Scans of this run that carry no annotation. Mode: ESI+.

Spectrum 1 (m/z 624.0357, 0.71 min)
622.030=100,540.007=14,477.989=8,558.017=6,455.992=5,475.985=4,393.972=4

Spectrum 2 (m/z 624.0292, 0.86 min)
622.030=100,540.008=18,558.017=7,477.989=6,475.990=5,393.972=4,455.982=4,413.975=4,541.009=4,415.974=3

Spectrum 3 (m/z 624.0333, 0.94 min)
622.030=100,540.004=16,477.991=8,558.019=6,475.996=5,541.003=5,393.968=4,415.972=4,624.040=4,455.988=4

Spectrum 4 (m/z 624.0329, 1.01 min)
622.030=100,540.007=17,558.016=8,477.990=5,475.994=5,624.033=4,413.978=3,393.970=3,455.982=3,351.957=3

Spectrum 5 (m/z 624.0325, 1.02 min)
622.029=100,540.003=14,477.985=7,558.017=5,475.992=5,455.986=4,415.968=4,393.967=3,291.938=3

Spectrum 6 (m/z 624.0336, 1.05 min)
622.029=100,540.006=16,558.020=8,477.991=7,413.976=5,393.968=5,415.968=3

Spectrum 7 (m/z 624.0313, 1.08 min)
622.029=100,540.008=21,477.985=6,558.019=5,475.990=4,455.987=4,415.970=4,624.037=3

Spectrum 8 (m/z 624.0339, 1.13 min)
622.031=100,540.007=16,477.987=7,455.993=6,475.993=6,558.017=6,393.971=4

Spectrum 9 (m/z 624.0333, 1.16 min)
622.029=100,540.004=16,558.020=8,477.991=7,415.973=5,455.986=4,413.978=4,475.992=4,624.037=4

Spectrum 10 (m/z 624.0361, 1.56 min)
622.029=100,540.003=14,477.990=9,455.989=5,558.019=5,331.952=4,415.974=4,413.973=4,393.968=4,541.009=3

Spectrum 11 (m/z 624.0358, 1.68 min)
622.028=100,540.003=14,558.012=8,477.987=6,413.979=5,393.971=4,624.038=4

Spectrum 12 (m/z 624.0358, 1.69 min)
622.029=100,540.006=15,558.020=6,455.986=5,393.967=5,477.988=4,624.027=4,413.978=4,475.995=4

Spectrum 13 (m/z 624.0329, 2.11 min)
622.030=100,540.006=17,558.015=6,477.990=6,393.969=6,475.990=4,413.978=4,455.986=3,541.016=3,415.971=3

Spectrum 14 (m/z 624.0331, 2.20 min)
622.029=100,540.004=16,475.994=6,455.980=5,393.973=5,477.987=5,413.977=4,624.035=4,558.011=4

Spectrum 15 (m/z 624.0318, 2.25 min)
622.030=100,540.006=16,477.990=8,393.973=6,475.991=4,331.949=4,413.975=3,455.989=3,558.015=3

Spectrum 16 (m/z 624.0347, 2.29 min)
622.030=100,540.007=17,558.012=6,477.987=6,455.991=6,393.970=5,475.995=4,413.975=4,331.954=3,541.010=3

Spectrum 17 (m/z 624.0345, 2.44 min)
622.030=100,540.006=14,477.982=7,558.015=7,393.971=4,624.027=4,353.955=3,351.960=3

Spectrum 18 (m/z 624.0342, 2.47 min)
622.029=100,540.006=15,477.986=7,475.994=6,624.033=4,558.018=4,415.977=4,413.981=4,393.970=4,455.991=4

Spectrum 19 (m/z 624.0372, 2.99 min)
622.030=100,540.005=16,331.953=6,477.989=6,393.972=5,455.988=5,475.998=5,558.017=5,413.974=3,624.034=3

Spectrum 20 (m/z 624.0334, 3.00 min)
622.028=100,540.007=16,558.012=8,477.992=8,393.971=4,413.981=4,455.984=4,624.038=3

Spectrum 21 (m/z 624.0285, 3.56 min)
622.030=100,540.006=17,477.988=8,475.990=6,558.014=5,351.954=4,415.973=4,331.950=3,413.977=3

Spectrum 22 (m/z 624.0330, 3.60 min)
622.030=100,540.004=16,477.989=7,558.017=6,393.970=5,475.995=4,291.942=3

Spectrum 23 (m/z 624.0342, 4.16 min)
622.028=100,540.003=12,558.013=6,624.028=6,475.989=6,477.989=5,455.992=4

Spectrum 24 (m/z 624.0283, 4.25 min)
622.029=100,540.005=19,477.985=9,558.011=7,331.953=5,624.035=4,455.987=4,267.936=4,413.973=3,415.982=3

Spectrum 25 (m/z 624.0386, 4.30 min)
622.029=100,540.009=20,558.023=7,477.988=6,622.135=5,393.972=4,475.996=4,455.988=4,415.974=3

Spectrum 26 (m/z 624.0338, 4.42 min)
622.028=100,540.007=18,393.970=8,477.989=6,455.985=6,475.998=5,541.014=4,558.018=4,624.028=4

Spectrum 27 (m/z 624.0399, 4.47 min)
622.029=100,540.005=22,393.969=6,558.017=5,477.987=5,413.979=5,455.988=5,541.011=4,624.033=4,475.990=4

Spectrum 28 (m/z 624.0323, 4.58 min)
622.029=100,540.005=19,477.989=8,558.015=8,455.994=5,624.036=5,393.970=4,475.991=4,622.118=4,329.954=4

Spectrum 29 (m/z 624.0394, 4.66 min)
622.031=100,540.003=13,477.988=10,558.012=6,475.991=5,622.130=5,415.975=4,393.973=3

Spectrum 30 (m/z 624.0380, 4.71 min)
622.030=100,477.993=14,540.007=13,558.018=7,475.993=5,413.976=5,455.984=4,415.973=4,331.951=4,393.959=4

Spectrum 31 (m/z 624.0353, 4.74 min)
622.029=100,540.009=17,558.019=7,477.987=7,393.971=6,455.990=5,624.026=3,475.996=3,351.952=3

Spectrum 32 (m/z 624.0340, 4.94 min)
622.031=100,540.008=16,558.019=6,477.989=5,393.971=5,475.987=4,624.032=4,287.948=4,331.953=3

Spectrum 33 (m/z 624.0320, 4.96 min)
622.028=100,540.008=16,477.982=8,393.975=6,475.983=5,351.958=4,558.014=4,415.966=4

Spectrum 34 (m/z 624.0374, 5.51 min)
622.028=100,540.005=14,558.015=8,477.985=5,475.994=5,393.970=5,455.983=4,541.016=3,311.952=3

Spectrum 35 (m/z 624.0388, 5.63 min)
622.030=100,540.006=18,477.988=6,624.031=6,455.985=5,558.018=5,413.974=5,393.971=5,475.999=4,415.968=4

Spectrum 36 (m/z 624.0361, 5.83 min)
622.028=100,540.007=16,477.987=8,415.972=5,558.014=5,393.969=4,455.987=3,475.992=3,331.950=3

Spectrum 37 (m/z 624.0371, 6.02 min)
622.028=100,540.007=16,558.011=9,477.987=6,393.972=6,455.993=5,331.957=4,475.993=3

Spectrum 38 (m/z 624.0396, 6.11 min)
622.028=100,540.007=18,477.986=8,455.987=6,393.971=5,475.994=4,558.016=3,415.968=3

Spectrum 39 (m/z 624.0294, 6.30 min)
622.029=100,540.007=12,477.989=8,393.963=6,624.032=6,331.954=5,541.008=4,475.997=4

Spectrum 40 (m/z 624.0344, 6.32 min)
622.028=100,540.003=15,477.987=10,393.968=7,558.013=6,475.995=4,455.981=4,541.014=3

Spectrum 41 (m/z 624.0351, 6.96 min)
622.030=100,540.005=18,477.985=9,455.985=7,558.022=5,393.970=5,331.952=5,541.002=4,475.993=3,413.979=3

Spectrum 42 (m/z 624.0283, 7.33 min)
622.030=100,540.005=13,393.966=9,477.988=8,558.024=6,455.982=4,413.975=4,329.948=3

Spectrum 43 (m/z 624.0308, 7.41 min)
622.029=100,540.006=13,475.991=7,477.988=6,558.017=6,455.989=5,393.973=4,333.943=3,289.947=3,329.949=3

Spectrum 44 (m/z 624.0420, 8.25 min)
622.031=100,540.005=13,393.974=9,477.988=6,558.025=5,541.011=5,269.939=4,455.992=4,351.960=4,413.978=4

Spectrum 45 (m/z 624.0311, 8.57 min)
622.030=100,540.007=13,477.988=8,393.971=6,558.017=6,475.994=5,455.986=5,413.980=5,415.969=4,395.972=3

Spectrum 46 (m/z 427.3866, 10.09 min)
324.325=100,149.042=29,325.329=20,150.064=10,177.989=10,235.069=10,213.055=10,313.110=10,315.195=9,309.169=9

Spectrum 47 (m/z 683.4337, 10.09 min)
683.438=100,302.128=30,470.878=10,439.971=10,177.117=10,477.909=9,501.297=9,341.318=9,463.860=9,511.801=9

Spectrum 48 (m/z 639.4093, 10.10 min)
639.410=100,327.230=21,102.067=14,322.161=14,310.849=14,462.692=13,486.087=13,213.993=13,315.072=12,471.085=12

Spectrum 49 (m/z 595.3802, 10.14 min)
595.381=100,289.093=12,331.222=12,384.174=9,257.147=9,237.180=9,303.865=9,453.812=9,560.879=9,322.289=9

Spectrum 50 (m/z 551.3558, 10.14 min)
551.356=100,156.067=17,465.236=16,102.073=15,107.976=14,127.038=13,146.042=13,375.011=13,412.015=12,388.820=12

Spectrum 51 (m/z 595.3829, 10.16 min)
595.377=100,198.115=11,403.075=11,445.655=10,146.088=10,453.791=10,571.326=10,300.251=9,382.096=9,243.120=9

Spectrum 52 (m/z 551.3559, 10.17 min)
551.355=100,155.070=10,301.139=8,182.988=7,469.188=6,111.044=6,233.071=6,226.975=6,253.923=6,412.935=6

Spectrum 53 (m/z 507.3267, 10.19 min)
507.328=100,421.227=15,238.928=12,158.966=11,442.037=11,440.141=10,491.350=10,266.932=10,115.939=10,364.310=10

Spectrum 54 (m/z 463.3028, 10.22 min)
463.301=100,303.179=17,222.043=15,327.156=14,444.933=13,300.913=13,185.115=13,268.985=13,281.246=12,399.212=12

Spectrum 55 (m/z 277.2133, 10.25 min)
149.023=100,121.028=30,152.941=18,149.048=18,147.118=15,106.088=14,107.085=14,161.131=13,150.024=12,137.159=11

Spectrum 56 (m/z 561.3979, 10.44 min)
561.403=100,114.985=15,395.390=13,446.113=12,293.198=12,401.265=12,457.555=11,313.166=11,433.190=11,119.085=11

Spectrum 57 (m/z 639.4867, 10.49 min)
357.230=100,339.220=75,375.246=49,639.491=48,327.224=44,321.208=42,359.231=40,339.280=40,340.226=39,358.234=26

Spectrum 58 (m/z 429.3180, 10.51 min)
429.321=100,149.044=27,371.176=16,389.211=15,136.002=14,164.928=12,173.135=12,151.050=12,214.046=12,219.030=12

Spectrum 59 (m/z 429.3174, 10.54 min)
429.317=100,371.200=21,371.173=18,355.197=13,373.162=12,160.113=12,340.220=12,376.919=11,397.115=11,408.219=11

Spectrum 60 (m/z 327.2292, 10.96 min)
327.230=100,325.218=13,294.159=11,207.112=10,311.189=10,142.073=10,301.110=10,167.102=9,133.975=9,286.088=9

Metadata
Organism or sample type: Homo sapiens
Mass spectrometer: maXis
This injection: blank injection
Study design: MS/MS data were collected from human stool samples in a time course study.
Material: stool
Method: maXis instrument, MS/MS
Study: Human Stool Study from Human Stool
